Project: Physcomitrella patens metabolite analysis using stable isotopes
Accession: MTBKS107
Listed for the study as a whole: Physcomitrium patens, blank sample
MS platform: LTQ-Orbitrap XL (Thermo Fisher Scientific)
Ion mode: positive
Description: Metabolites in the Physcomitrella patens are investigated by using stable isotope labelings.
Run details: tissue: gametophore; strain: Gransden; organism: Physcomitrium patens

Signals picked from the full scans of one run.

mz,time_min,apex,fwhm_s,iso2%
788.589,52.38,4.2e4,114,-
475.388,52.42,1.3e5,15,-
484.448,52.42,1.1e5,15,-
171.149,52.42,3.5e4,18,-
453.406,52.42,3.0e4,15,-
427.379,52.47,2.0e5,36,-
852.250,52.47,1.8e5,334,20
672.527,52.47,9.4e4,28,-
666.604,52.47,5.4e4,121,-
449.361,52.47,4.7e4,30,-
642.211,52.47,4.5e4,340,-
792.443,52.47,3.4e4,260,-
968.632,52.51,9.4e4,23,-
458.421,52.51,6.6e4,30,-
1006.648,52.51,6.3e4,20,-
438.380,52.51,5.6e4,78,-
422.291,52.51,4.9e4,15,-
468.333,52.51,4.3e4,20,-
436.307,52.51,4.1e4,13,-
752.531,52.51,3.7e4,18,-
405.264,52.51,3.7e4,13,-
658.526,52.51,3.7e4,70,-
816.548,52.55,4.0e4,18,-
452.338,52.68,5.1e4,23,-
953.303,52.80,1.7e5,197,-
1052.731,52.80,3.3e4,13,-
878.284,52.85,2.0e5,248,48
804.265,52.85,1.7e5,206,36
1026.322,52.85,1.6e5,202,68
730.246,52.85,1.3e5,297,36
106.293,52.85,1.3e5,30,-
1100.341,52.85,1.1e5,199,-
777.552,52.85,8.0e4,23,-
977.561,52.85,7.3e4,56,16
106.404,52.85,7.1e4,30,-
1009.658,52.85,5.3e4,25,19
144.982,52.85,4.7e4,30,-
939.605,52.85,3.8e4,23,-
466.411,52.85,3.7e4,73,-
644.510,52.85,3.4e4,99,-
956.299,52.85,3.4e4,130,-
378.358,52.85,3.1e4,51,-
1040.689,52.85,3.0e4,25,-
1174.360,52.93,5.3e4,194,-
1026.673,52.93,4.5e4,25,-
970.647,52.97,1.0e5,30,16
1102.340,52.97,8.2e4,196,-
955.300,52.97,7.6e4,204,-
600.419,52.97,5.8e4,33,-
1008.705,52.97,5.0e4,13,-
603.427,52.97,4.1e4,18,-
604.431,52.97,3.4e4,15,-
602.425,52.97,3.4e4,15,-
605.434,52.97,3.0e4,20,-
422.385,53.06,3.0e4,79,-
352.321,53.10,9.3e4,20,-
397.379,53.10,6.8e4,20,-
402.288,53.10,5.6e4,15,-
401.284,53.10,5.3e4,15,-
403.291,53.10,4.9e4,15,-
404.294,53.10,3.9e4,18,-
1101.342,53.19,1.0e5,196,-
964.679,53.19,5.2e4,13,-
620.430,53.19,4.0e4,28,-
619.427,53.19,4.0e4,25,-
666.471,53.19,3.3e4,31,-
667.474,53.19,3.2e4,18,-
436.343,53.23,1.4e5,23,-
491.458,53.23,1.4e5,26,-
554.526,53.23,7.7e4,23,-
1103.339,53.23,5.7e4,202,-
617.421,53.23,4.4e4,25,-
621.433,53.23,3.3e4,31,-
618.423,53.23,3.2e4,31,-
952.303,53.27,2.3e5,206,-
928.267,53.27,4.7e4,258,-
413.267,53.27,3.7e4,21,-
450.322,53.31,1.2e5,46,-
1175.361,53.31,5.6e4,199,-
982.632,53.31,5.1e4,23,-
760.579,53.31,3.3e4,21,-
920.653,53.40,6.0e4,13,-
954.301,53.44,1.3e5,208,-
518.377,53.44,1.3e5,18,-
704.487,53.44,5.6e4,13,-
705.490,53.44,5.1e4,13,-
1176.359,53.44,4.8e4,196,-
706.493,53.44,4.4e4,13,-
707.497,53.44,3.9e4,13,-
708.501,53.44,3.6e4,10,43
717.230,53.44,3.6e4,172,-
473.319,53.44,3.3e4,16,-
703.483,53.44,3.0e4,13,-
941.285,53.49,3.7e4,173,-
716.553,53.49,3.7e4,21,-
790.547,53.53,2.4e5,15,12
795.503,53.53,4.4e4,18,-
818.578,53.53,3.3e4,15,-
716.230,53.57,6.9e4,189,-
876.627,53.62,7.7e4,13,-
642.630,53.66,4.5e4,217,-
672.527,53.70,4.9e4,18,-
980.711,53.70,3.2e4,15,-
585.427,53.70,2.9e4,20,-
665.515,53.78,2.0e5,25,-
111.850,53.78,1.2e5,33,-
1020.664,53.78,9.5e4,33,-
827.568,53.78,8.7e4,25,18
832.601,53.78,8.4e4,13,-
111.961,53.78,7.1e4,33,-
989.622,53.78,4.1e4,22,-
361.274,53.82,7.6e4,25,-
1076.690,53.82,7.2e4,24,-
1059.675,53.82,6.3e4,27,25
1034.679,53.91,1.8e5,33,-
1021.667,53.91,6.0e4,35,-
1027.577,53.91,5.8e4,35,17
628.500,53.91,5.4e4,21,-
584.425,53.91,5.1e4,12,-
1090.706,53.91,4.3e4,27,-
936.685,53.91,3.8e4,15,-
617.421,53.91,3.6e4,10,-
620.431,53.91,3.0e4,13,-
788.575,54.03,1.0e5,11,-
620.423,54.06,6.8e4,11,-
730.569,54.10,1.2e5,29,12
619.419,54.10,8.4e4,11,-
181.123,54.10,6.5e4,12,-
584.474,54.10,6.2e4,20,-
892.658,54.10,5.9e4,13,-
586.425,54.10,4.5e4,15,-
1002.286,54.10,4.5e4,255,-
436.294,54.10,4.4e4,12,-
452.338,54.10,3.9e4,20,-
1177.359,54.10,3.3e4,202,-
745.488,54.20,8.7e4,19,-
768.564,54.20,6.5e4,19,-
754.548,54.20,3.3e4,21,-
744.549,54.28,9.5e4,13,-
848.632,54.28,6.0e4,15,-
540.448,54.28,5.0e4,21,-
620.429,54.31,1.2e5,23,-
617.416,54.31,1.2e5,36,-
618.418,54.31,1.1e5,36,-
621.434,54.31,1.1e5,17,-
619.427,54.31,1.0e5,15,-
622.437,54.31,9.2e4,19,-
987.604,54.31,6.3e4,21,18
623.441,54.31,6.3e4,21,-
918.617,54.31,3.3e4,47,-
468.333,54.31,3.2e4,17,-
718.424,54.31,2.9e4,270,-
961.588,54.38,9.1e4,37,21
609.444,54.45,1.4e5,16,-
616.409,54.45,1.0e5,40,-
619.420,54.45,9.5e4,10,-
435.290,54.45,6.5e4,18,-
565.405,54.45,3.6e4,16,-
566.409,54.45,2.9e4,14,-
615.406,54.48,1.3e5,40,-
585.424,54.48,1.1e5,28,-
700.522,54.48,8.5e4,14,-
804.606,54.48,7.3e4,14,-
181.123,54.48,7.2e4,16,-
587.429,54.48,7.2e4,16,-
586.425,54.48,6.9e4,21,-
588.433,54.48,5.6e4,19,-
436.294,54.48,4.7e4,18,-
437.297,54.48,4.6e4,16,-
496.422,54.48,4.4e4,21,-
182.126,54.48,4.1e4,16,-
438.300,54.48,4.0e4,16,-
612.454,54.48,2.9e4,18,-
944.633,54.51,1.7e5,28,15
788.590,54.55,5.4e4,60,-
949.588,54.55,4.1e4,33,-
1072.309,54.66,1.5e5,255,76
760.580,54.66,1.2e5,14,7
1013.307,54.66,9.9e4,161,-
1146.329,54.66,7.3e4,228,105
760.559,54.66,4.0e4,73,-
1221.348,54.66,3.9e4,130,57
1160.345,54.66,3.5e4,128,-
821.519,54.66,3.3e4,25,-
1220.347,54.66,3.1e4,211,-
744.563,54.66,3.1e4,56,-
645.416,54.66,3.1e4,26,-
956.691,54.70,5.3e4,141,21
568.550,54.70,3.2e4,14,-
656.496,54.74,6.2e4,15,-
934.643,54.78,3.1e4,17,-
716.554,54.86,1.3e5,15,-
616.480,54.86,5.3e4,25,-
619.428,54.86,4.2e4,17,-
936.558,54.95,4.4e4,18,-
931.603,54.99,2.4e5,18,-
932.606,54.99,2.3e5,18,67
930.599,54.99,2.0e5,18,-
929.596,54.99,1.6e5,15,-
928.593,54.99,8.5e4,18,-
937.562,54.99,5.0e4,18,-
612.469,54.99,4.8e4,13,-
938.565,54.99,4.8e4,15,69
935.555,54.99,4.3e4,18,-
927.590,54.99,3.5e4,15,-
790.548,55.03,3.2e4,18,-
672.526,55.08,1.1e5,15,-
816.562,55.12,1.6e5,17,11
771.502,55.16,2.4e5,19,12
617.412,55.16,3.4e4,20,-
587.467,55.24,2.1e5,37,9
780.562,55.24,2.0e5,44,14
1123.678,55.24,1.4e5,17,12
787.475,55.24,7.8e4,37,-
836.588,55.24,7.6e4,39,13
819.573,55.24,6.1e4,37,-
749.520,55.24,5.1e4,34,-
1146.754,55.24,3.0e4,22,-
628.499,55.28,1.2e5,14,-
594.564,55.28,6.7e4,19,-
1118.723,55.28,4.9e4,19,25
850.604,55.28,3.7e4,42,-
1030.792,55.32,2.0e5,14,24
563.551,55.32,6.5e4,17,-
265.252,55.32,4.9e4,17,-
795.581,55.35,1.9e5,37,-
1246.892,55.35,1.2e5,14,38
282.273,55.39,3.5e4,17,-
282.270,55.39,3.1e4,17,-
282.288,55.39,2.9e4,10,-
337.274,55.43,1.0e5,32,-
803.567,55.43,9.3e4,32,13
965.620,55.43,4.7e4,35,-
641.514,55.48,2.3e5,35,11
584.473,55.48,1.3e5,18,-
1035.673,55.52,6.5e4,37,27
1049.688,55.52,3.5e4,35,25
1052.688,55.56,1.3e5,32,20
1066.704,55.56,8.2e4,32,24
540.447,55.69,1.1e5,18,-
1010.677,55.77,1.6e5,51,18
996.662,55.77,1.3e5,51,21
109.183,55.77,1.0e5,56,-
1003.575,55.77,7.8e4,57,-
109.295,55.77,5.9e4,54,-
789.612,55.82,3.9e4,34,-
496.421,55.93,1.0e5,16,-
788.609,55.93,9.8e4,37,-
592.551,55.93,3.4e4,101,-
452.394,56.09,6.8e4,17,-
760.556,56.09,3.7e4,42,-
774.572,56.13,3.3e4,61,-
956.689,56.13,3.1e4,59,-
672.541,56.17,3.6e4,61,-
584.423,56.26,5.4e4,36,28
408.368,56.26,3.9e4,19,-
956.630,56.35,4.5e4,32,-
797.517,56.39,1.6e5,21,13
806.578,56.39,4.6e4,19,-
813.491,56.39,3.5e4,19,-
938.285,56.48,2.4e5,47,53
864.266,56.48,2.2e5,47,-
791.248,56.48,1.0e5,54,30
1089.321,56.48,6.5e4,44,-
642.210,56.48,3.9e4,50,28
1016.301,56.48,3.6e4,40,-
658.525,56.48,3.5e4,49,-
717.229,56.48,3.0e4,66,-
937.585,56.53,2.3e5,27,17
1086.323,56.53,1.2e5,47,73
953.559,56.53,4.7e4,24,-
1163.341,56.53,4.1e4,35,28
1235.361,56.53,3.1e4,42,-
593.276,56.57,8.0e4,16,-
1160.342,56.57,6.4e4,44,88
946.646,56.57,4.7e4,27,19
1012.304,56.62,2.0e5,45,64
596.286,56.62,8.5e4,13,-
595.282,56.62,8.4e4,16,-
594.279,56.62,7.7e4,16,-
597.289,56.62,6.1e4,16,-
911.570,56.62,4.4e4,21,17
598.292,56.62,4.0e4,16,-
865.267,56.66,1.6e5,47,34
906.614,56.66,9.0e4,24,14
354.336,56.66,4.8e4,16,-
793.507,56.66,4.6e4,16,-
942.281,56.66,3.7e4,35,-
788.551,56.66,3.3e4,19,-
790.248,56.71,1.8e5,54,-
1008.661,56.71,1.2e5,11,-
486.823,56.71,4.5e4,34,-
630.191,56.71,4.4e4,66,-
527.849,56.75,1.2e5,34,22
481.817,56.75,9.8e4,34,-
504.833,56.75,5.1e4,32,-
244.190,56.80,2.0e5,12,-
531.843,56.80,1.4e5,10,-
228.195,56.80,1.2e5,12,-
488.821,56.80,1.1e5,10,-
465.806,56.80,8.2e4,12,-
506.832,56.80,5.8e4,10,-
173.132,56.80,5.4e4,7,-
226.180,56.80,5.2e4,10,-
461.329,56.80,3.0e4,18,-
209.153,56.80,2.9e4,10,-
203.971,56.83,1.7e5,9,-
485.264,56.83,1.2e5,9,-
178.990,56.83,6.9e4,9,-
470.287,56.83,6.2e4,6,-
523.280,56.83,5.2e4,6,-
288.946,56.83,5.2e4,6,-
591.497,56.83,4.8e4,9,-
142.976,56.83,4.2e4,9,-
310.856,56.83,4.1e4,6,-
331.915,56.83,4.1e4,9,-
225.029,56.83,3.4e4,6,-
640.445,56.83,3.3e4,9,-
198.087,56.83,3.1e4,12,-
753.550,56.83,3.0e4,6,-
213.982,56.87,1.5e5,9,-
131.930,56.87,7.3e4,9,-
170.961,56.87,5.7e4,9,-
215.980,56.87,4.9e4,9,-
173.959,56.87,3.6e4,9,-
199.987,56.90,2.0e5,9,-
